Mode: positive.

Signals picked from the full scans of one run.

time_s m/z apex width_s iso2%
1041 506.475 6.0e1 5 -
1041 698.659 4.9e1 4 -
1042 642.593 8.0e1 4 -
1042 525.518 7.5e1 7 -
1042 444.313 2.8e1 4 -
1043 678.685 8.7e1 9 -
1043 720.712 5.4e1 4 -
1044 577.547 8.4e1 13 -
1044 704.708 8.0e1 6 -
1044 487.367 7.9e1 4 -
1044 682.620 4.8e1 6 -
1044 454.429 3.0e1 5 -
1044 756.747 2.1e1 5 -
1044 672.629 8.1e1 4 -
1044 584.466 5.0e1 4 -
1045 716.708 6.0e1 4 -
1045 102.088 3.5e1 7 -
1046 509.492 4.7e1 5 -
1046 129.988 4.2e1 7 -
1046 722.748 3.5e1 4 -
1046 147.934 2.6e1 4 -
1047 649.653 8.6e1 9 -
1047 569.598 6.7e1 4 -
1047 544.487 6.3e1 3 -
1047 546.501 9.0e1 8 -
1047 482.473 6.8e1 2 -
1047 511.496 5.1e1 4 -
1047 728.696 3.9e1 5 -
1047 701.695 3.4e1 3 -
1048 687.626 3.6e1 4 -
1048 452.421 2.6e1 3 -
1048 938.738 3.9e1 3 -
1048 712.643 2.9e1 6 -
1049 688.664 9.0e1 4 -
1049 532.478 6.9e1 4 -
1049 1168.252 4.8e1 4 -
1049 504.436 3.6e1 6 -
1050 535.501 7.8e1 4 -
1050 603.572 6.2e1 9 -
1050 462.427 2.0e1 4 -
1051 642.598 8.8e1 5 -
1051 615.553 4.4e1 5 -
1051 692.719 7.6e1 5 -
1051 482.467 6.3e1 6 -
1052 1154.274 8.7e1 4 -
1052 682.712 4.0e1 6 -
1052 530.436 3.3e1 5 -
1052 547.521 4.9e1 7 -
1052 456.443 3.0e1 5 -
1052 483.436 2.1e1 4 -
1053 553.554 8.5e1 5 -
1053 635.625 8.5e1 5 -
1053 614.564 7.8e1 4 -
1053 146.988 5.0e1 5 -
1053 512.513 8.8e1 5 -
1053 569.583 7.9e1 4 -
1053 665.674 7.0e1 3 -
1053 549.512 6.6e1 16 -
1053 406.337 5.3e1 5 -
1053 509.482 4.8e1 4 -
1054 498.512 6.2e1 4 -
1054 413.281 6.9e1 11 -
1054 692.680 5.9e1 5 -
1054 671.610 3.9e1 4 -
1054 530.482 3.4e1 5 -
1055 687.641 2.7e1 4 -
1056 487.364 4.2e1 4 -
1056 714.655 3.6e1 3 -
1057 469.106 6.3e1 3 -
1058 593.576 8.5e1 6 -
1058 129.992 5.1e1 8 -
1058 1155.256 4.6e1 5 -
1058 355.276 2.4e1 7 -
1058 682.638 4.2e1 5 -
1059 401.941 5.0e1 6 -
1059 642.588 7.5e1 5 -
1059 1518.641 6.5e1 5 -
1060 686.640 5.8e1 5 -
1060 551.508 4.4e1 4 -
1060 431.913 4.1e1 3 -
1061 630.595 9.1e1 4 -
1061 839.830 6.5e1 6 -
1061 1217.775 6.4e1 6 -
1061 1149.767 4.3e1 4 -
1061 741.879 7.4e1 3 -
1061 678.671 6.2e1 6 -
1061 551.535 5.1e1 5 -
1062 676.664 8.1e1 3 -
1062 607.596 7.7e1 3 -
1062 541.535 4.8e1 5 -
1062 630.589 8.2e1 4 -
1062 559.480 4.2e1 4 -
1063 809.870 8.8e1 5 -
1063 689.690 3.4e1 6 -
1063 534.507 8.0e1 3 -
1063 553.552 6.4e1 6 -
1063 532.473 6.3e1 4 -
1063 539.534 5.8e1 4 -
1064 626.657 5.0e1 6 -
1064 703.909 3.9e1 4 -
1064 1489.688 3.5e1 5 -
1064 549.505 7.0e1 5 -
1064 656.615 6.7e1 5 -
1064 614.557 6.3e1 4 -
1064 567.904 4.3e1 5 -
1065 511.503 4.8e1 4 -
1065 649.635 6.7e1 7 -
1066 644.616 9.2e1 5 -
1066 484.464 4.5e1 4 -
1066 468.460 3.2e1 2 -
1067 129.991 3.8e1 5 -
1067 716.702 4.2e1 4 -
1068 103.960 9.3e1 4 -
1069 100.015 6.3e1 3 -
1070 115.972 6.0e1 2 -
1070 308.898 8.9e1 4 -
1071 406.797 6.6e1 5 -
1072 166.985 2.1e1 2 -
1073 110.522 9.0e1 5 -
1073 183.992 6.9e1 6 -
1073 288.893 5.4e1 6 -
1073 109.025 5.2e1 8 -
1074 332.889 2.1e1 5 -
1075 156.971 8.8e1 6 -
1075 151.952 3.0e1 3 -
1075 114.975 5.1e1 5 -
1075 406.819 2.6e1 5 -
1075 464.791 1.6e1 4 -
1076 111.523 3.1e1 6 -
1076 613.674 2.0e1 5 -
1077 414.753 3.6e1 4 -
1077 127.452 1.9e1 5 -
1077 350.870 5.9e1 8 -
1077 452.810 1.6e1 4 -
1078 100.504 1.9e1 6 -
1078 173.953 6.2e1 8 -
1078 585.718 2.1e1 6 -
1078 661.634 1.6e1 4 -
1079 402.828 2.2e1 4 -
1079 697.736 1.0e1 5 -
1079 270.398 2.4e1 6 -
1080 115.975 1.8e1 4 -
1080 616.679 1.6e1 4 -
1080 275.894 3.4e1 5 -
1080 602.673 1.5e1 2 -
1081 165.452 8.1e1 13 -
1081 310.857 7.3e1 6 -
1081 336.863 5.2e1 4 -
1081 109.022 4.1e1 9 -
1081 518.748 2.0e1 4 -
1082 183.992 3.3e1 5 -
1082 475.738 1.7e1 4 -
1082 159.972 7.1e1 12 -
1082 144.990 3.1e1 5 -
1082 332.870 3.0e1 6 -
1082 347.857 2.2e1 4 -
1082 423.813 1.8e1 4 -
1082 615.681 1.5e1 6 -
1083 142.970 8.8e1 9 -
1083 110.516 3.9e1 5 -
1083 223.918 6.0e1 6 -
1084 112.521 1.2e1 5 -
1084 112.019 5.0e1 8 -
1084 156.968 4.7e1 9 -
1084 293.855 3.9e1 3 -
1084 126.974 2.2e1 8 -
1085 158.005 1.1e1 7 -
1086 174.458 2.4e1 4 -
1086 155.994 2.0e1 5 -
1086 276.894 1.9e1 4 -
1086 153.000 9.3e0 5 -
1087 173.957 3.3e1 4 -
1087 174.957 1.5e1 5 -
1088 114.972 3.7e1 6 -
1088 455.773 3.4e1 4 -
1089 300.880 1.6e1 3 -
1089 139.025 1.6e1 12 -
1090 303.900 2.7e1 4 -
1090 133.971 1.2e1 3 -
1090 112.974 1.1e1 4 -
1090 246.869 2.6e1 7 -
1090 124.960 7.1e0 6 -
1091 210.927 5.3e1 6 -
1091 191.929 1.4e1 4 -
1092 301.880 9.8e0 5 -
1092 527.689 8.1e0 5 -
1093 414.766 2.7e1 4 -
1093 126.971 1.7e1 3 -
1093 146.988 1.0e1 4 -
1094 387.818 1.7e1 3 -
1095 165.447 3.1e1 6 -
1095 340.839 1.6e1 5 -
1095 142.962 6.0e1 4 -
1096 153.944 1.6e1 4 -
1096 410.777 1.6e1 4 -
1096 117.930 1.5e1 5 -
1096 195.997 6.1e0 5 -
1096 375.796 5.3e0 5 -
1097 142.966 5.4e1 7 -
1098 145.948 3.6e1 2 -
